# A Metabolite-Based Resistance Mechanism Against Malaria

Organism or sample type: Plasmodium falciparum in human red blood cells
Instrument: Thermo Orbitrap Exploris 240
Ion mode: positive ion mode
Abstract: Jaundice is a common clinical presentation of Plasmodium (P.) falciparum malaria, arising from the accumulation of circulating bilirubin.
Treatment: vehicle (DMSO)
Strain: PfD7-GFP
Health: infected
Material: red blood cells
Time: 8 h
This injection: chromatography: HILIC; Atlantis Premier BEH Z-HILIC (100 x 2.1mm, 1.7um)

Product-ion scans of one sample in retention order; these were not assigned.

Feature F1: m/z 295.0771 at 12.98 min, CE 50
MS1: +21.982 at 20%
- STRONG: 51.0790 64.5320 75.4982 83.5912 86.4571

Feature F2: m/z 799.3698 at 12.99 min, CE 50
- STRONG: 84.0807 110.0714 120.0817 129.1029 437.2721

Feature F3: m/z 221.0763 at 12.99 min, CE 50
- STRONG: 76.3985 137.2859 137.8410 171.9523 181.4496

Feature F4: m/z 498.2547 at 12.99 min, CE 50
- STRONG: 84.0807 129.1020 212.4568

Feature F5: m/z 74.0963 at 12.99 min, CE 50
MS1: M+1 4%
- STRONG: 74.0964
- MEDIUM: 46.0651

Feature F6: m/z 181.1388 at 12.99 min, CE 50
- STRONG: 61.0589 74.0785 121.0875
- MEDIUM: 135.1145 164.1123 181.1390
- WEAK: 75.0626 76.0942 117.1043

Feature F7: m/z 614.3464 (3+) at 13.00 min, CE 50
- STRONG: 184.4475 326.2137 496.1472

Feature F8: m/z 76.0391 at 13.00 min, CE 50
- STRONG: 49.7178 76.0394

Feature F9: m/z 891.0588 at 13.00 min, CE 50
- STRONG: 605.2587 654.3644 825.5101 833.8341

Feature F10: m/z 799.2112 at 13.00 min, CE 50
- STRONG: 84.0808 86.0966 110.0712 129.1020 295.2158 358.1674

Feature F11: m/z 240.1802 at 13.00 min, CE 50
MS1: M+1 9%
- STRONG: 53.7328 61.0324 90.6518 108.3420

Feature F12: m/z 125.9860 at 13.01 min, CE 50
- STRONG: 56.9182 84.9596 108.0446

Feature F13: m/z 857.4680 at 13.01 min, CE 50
- STRONG: 583.9103

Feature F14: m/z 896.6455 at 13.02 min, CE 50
- STRONG: 110.0711 120.0808
- MEDIUM: 126.0914 129.1021

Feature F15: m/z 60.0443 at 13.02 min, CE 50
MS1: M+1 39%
- STRONG: 43.0178 60.0443
- WEAK: 42.0338

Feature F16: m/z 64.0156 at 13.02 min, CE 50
- STRONG: 40.9481 52.8987 53.8592 57.6372

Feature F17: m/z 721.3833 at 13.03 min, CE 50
- STRONG: 86.0961 110.0716 343.3456 393.6702

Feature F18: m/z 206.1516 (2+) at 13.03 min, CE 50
- STRONG: 69.1226 79.3679 84.0811 89.5662 151.6673 202.4633 206.1526 228.4289 277.1248 303.0975

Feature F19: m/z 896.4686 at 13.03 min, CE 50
- STRONG: 449.0196 675.9993

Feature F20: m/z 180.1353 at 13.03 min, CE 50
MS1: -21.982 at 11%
- STRONG: 61.0591 73.0751 74.0787 120.0845 180.1352

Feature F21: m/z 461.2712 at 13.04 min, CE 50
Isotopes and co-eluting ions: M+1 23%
- STRONG: 72.0809 74.0602 163.8073 293.2284 320.7767 380.0397 400.3150

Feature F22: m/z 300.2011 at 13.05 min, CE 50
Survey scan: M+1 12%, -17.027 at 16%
- STRONG: 56.7228 56.7557 58.9300 77.4079 83.4759 94.1077 121.4591 126.3791 216.8281

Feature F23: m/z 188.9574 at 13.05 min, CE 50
- STRONG: 45.9866 79.7179 106.9051 168.8109

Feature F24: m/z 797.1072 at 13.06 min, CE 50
- STRONG: 599.1315 608.6588

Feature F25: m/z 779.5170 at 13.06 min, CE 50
- STRONG: 1130.6783 3675.2129 3826.6301

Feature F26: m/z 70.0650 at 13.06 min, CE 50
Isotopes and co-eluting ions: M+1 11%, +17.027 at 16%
- STRONG: 70.0651
- WEAK: 70.1663

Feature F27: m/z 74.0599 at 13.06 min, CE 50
- STRONG: 46.0651
- MEDIUM: 74.0602

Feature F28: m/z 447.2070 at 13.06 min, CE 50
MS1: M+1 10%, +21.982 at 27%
- STRONG: 51.8237 58.3999 168.0177 183.5845 185.5973 205.5027 432.6869

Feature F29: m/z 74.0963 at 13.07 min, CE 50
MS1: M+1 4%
- STRONG: 74.0964
- MEDIUM: 46.0651

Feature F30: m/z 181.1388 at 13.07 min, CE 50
- STRONG: 61.0589 74.0785 121.0873 181.1390
- MEDIUM: 135.1142 164.1124
- WEAK: 75.0623 76.0940 117.1037

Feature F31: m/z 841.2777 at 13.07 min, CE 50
- STRONG: 474.1801 507.9119 654.3649 767.4316 838.6569 838.8322

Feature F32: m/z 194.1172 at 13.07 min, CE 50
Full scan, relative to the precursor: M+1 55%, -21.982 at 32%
- STRONG: 58.0651 107.0493 135.0441 194.1177
- MEDIUM: 123.9567

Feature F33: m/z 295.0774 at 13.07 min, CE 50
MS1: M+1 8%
- STRONG: 59.0491 143.1457 190.9048 197.1007

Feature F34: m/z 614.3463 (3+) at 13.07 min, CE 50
- STRONG: 151.3067 160.1581 177.4316 228.4355 457.5313 764.8239

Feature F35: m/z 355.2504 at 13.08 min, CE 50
- STRONG: 74.0784 175.1182 211.0797 280.2628

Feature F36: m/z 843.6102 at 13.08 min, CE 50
- STRONG: 110.0713 120.0812 129.1027 573.7758
- MEDIUM: 102.8688 655.7090

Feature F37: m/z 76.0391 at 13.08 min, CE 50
- STRONG: 42.4030 46.4950 52.1702 76.0394

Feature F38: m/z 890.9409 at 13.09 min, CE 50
- STRONG: 558.6718 654.3557 767.4447 808.4333

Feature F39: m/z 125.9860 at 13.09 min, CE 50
- STRONG: 71.9349 84.9596 108.0444

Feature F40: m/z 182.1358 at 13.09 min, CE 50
- STRONG: 62.0561 74.0787 75.0758 97.8542 121.0876 139.1230

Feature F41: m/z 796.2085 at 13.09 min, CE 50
- STRONG: 92.6458 124.4582 269.6369 463.4083 666.8474

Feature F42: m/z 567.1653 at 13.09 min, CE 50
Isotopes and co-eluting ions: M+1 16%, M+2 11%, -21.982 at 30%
- STRONG: 70.5033 160.3256 228.4369 284.6337

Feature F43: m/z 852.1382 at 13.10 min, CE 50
- STRONG: 110.0715 120.0809 129.1031 228.7901 733.0683

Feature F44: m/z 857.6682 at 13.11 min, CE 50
- STRONG: 94.0554 110.0714 120.0813 129.1023 175.1270 459.0597

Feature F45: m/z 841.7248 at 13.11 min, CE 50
- STRONG: 482.3544 558.0508 637.3512

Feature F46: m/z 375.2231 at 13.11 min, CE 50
- STRONG: 97.5118 100.0758 117.1022 375.2233

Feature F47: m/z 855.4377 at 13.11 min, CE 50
- STRONG: 146.1976 382.6552

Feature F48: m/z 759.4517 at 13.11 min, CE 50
- STRONG: 84.0806 110.0712 185.1349 271.7560 361.3229 422.0855

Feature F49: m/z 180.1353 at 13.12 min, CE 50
- STRONG: 61.0590 73.0751 74.0788 120.0843 180.1353

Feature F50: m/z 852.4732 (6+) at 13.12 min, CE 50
- STRONG: 514.6938 615.5042 720.4644 731.6827 952.4773 1036.8512 1138.1757 1728.5098 1785.4628 2116.6978 2665.9717 2823.9971 3236.4985 3472.6677 3855.7310 4160.8760 4163.8267 4470.9316

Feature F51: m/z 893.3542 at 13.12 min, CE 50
- STRONG: 110.0710 120.0815 129.1021
- MEDIUM: 645.6303

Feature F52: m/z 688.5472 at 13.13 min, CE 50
- STRONG: 92.3811 228.4352 231.9534 603.2039 609.2040

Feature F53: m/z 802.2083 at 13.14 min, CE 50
- STRONG: 96.2755 104.2410 110.0710

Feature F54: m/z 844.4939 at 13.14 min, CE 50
- STRONG: 103.0309 110.0714 127.0877 178.8788 236.9001 536.7938

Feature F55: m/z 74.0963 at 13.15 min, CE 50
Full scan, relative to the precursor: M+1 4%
- STRONG: 74.0963
- MEDIUM: 46.0650

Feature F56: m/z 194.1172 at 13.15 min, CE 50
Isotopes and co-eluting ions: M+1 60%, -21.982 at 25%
- STRONG: 58.0650 107.0492 135.0437 194.1174
- MEDIUM: 54.9691

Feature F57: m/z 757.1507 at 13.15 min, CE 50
- STRONG: 883.6122 1806.5514

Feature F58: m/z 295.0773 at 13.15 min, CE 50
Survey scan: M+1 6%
- STRONG: 53.0734 67.3950 247.0310 266.2595 268.5894

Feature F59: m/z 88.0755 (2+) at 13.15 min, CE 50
- STRONG: 70.0650 88.0756
- MEDIUM: 40.6521 40.9212 43.0178 60.8799 63.6609 71.0493 73.7311 75.3003 83.1162 133.0136

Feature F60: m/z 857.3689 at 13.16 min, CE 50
- STRONG: 479.9236 634.4984

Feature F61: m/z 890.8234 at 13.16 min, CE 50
- STRONG: 422.5149 466.2778 654.3598 767.4450 768.4440

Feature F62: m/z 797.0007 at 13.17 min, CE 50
- STRONG: 506.7561 714.3775 767.4397

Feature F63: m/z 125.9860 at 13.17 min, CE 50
- STRONG: 57.1007 64.1363 69.4480 96.2816 108.0447

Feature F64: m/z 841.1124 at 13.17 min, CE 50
- STRONG: 445.1243

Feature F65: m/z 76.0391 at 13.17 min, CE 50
- STRONG: 40.7544 47.8918 76.0392

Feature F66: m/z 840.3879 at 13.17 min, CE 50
- STRONG: 110.0713 174.9423 412.5014 467.1353

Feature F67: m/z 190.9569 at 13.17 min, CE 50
- STRONG: 51.8976 89.5139 108.9043 185.3955

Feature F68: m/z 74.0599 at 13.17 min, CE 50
- STRONG: 46.0650
- MEDIUM: 74.0601

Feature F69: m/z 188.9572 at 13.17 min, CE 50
- STRONG: 42.6775 76.1114 84.0807 90.7345 94.6918 106.9047

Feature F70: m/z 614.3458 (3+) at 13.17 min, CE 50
- STRONG: 157.5189 198.7031 208.6827 213.7708 278.8659 321.1219 367.4040 371.8843 866.4384

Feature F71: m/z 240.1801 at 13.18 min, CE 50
- STRONG: 62.5343 145.9306 186.8492 219.1797

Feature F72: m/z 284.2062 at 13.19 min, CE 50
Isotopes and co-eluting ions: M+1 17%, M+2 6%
- STRONG: 100.1590 168.0970 219.0076

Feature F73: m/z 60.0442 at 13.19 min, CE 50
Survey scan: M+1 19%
- STRONG: 43.0178 60.0443
- WEAK: 42.0338 52.4118

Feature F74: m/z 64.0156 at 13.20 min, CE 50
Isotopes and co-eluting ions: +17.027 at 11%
- STRONG: 40.4464 49.6800 62.0927
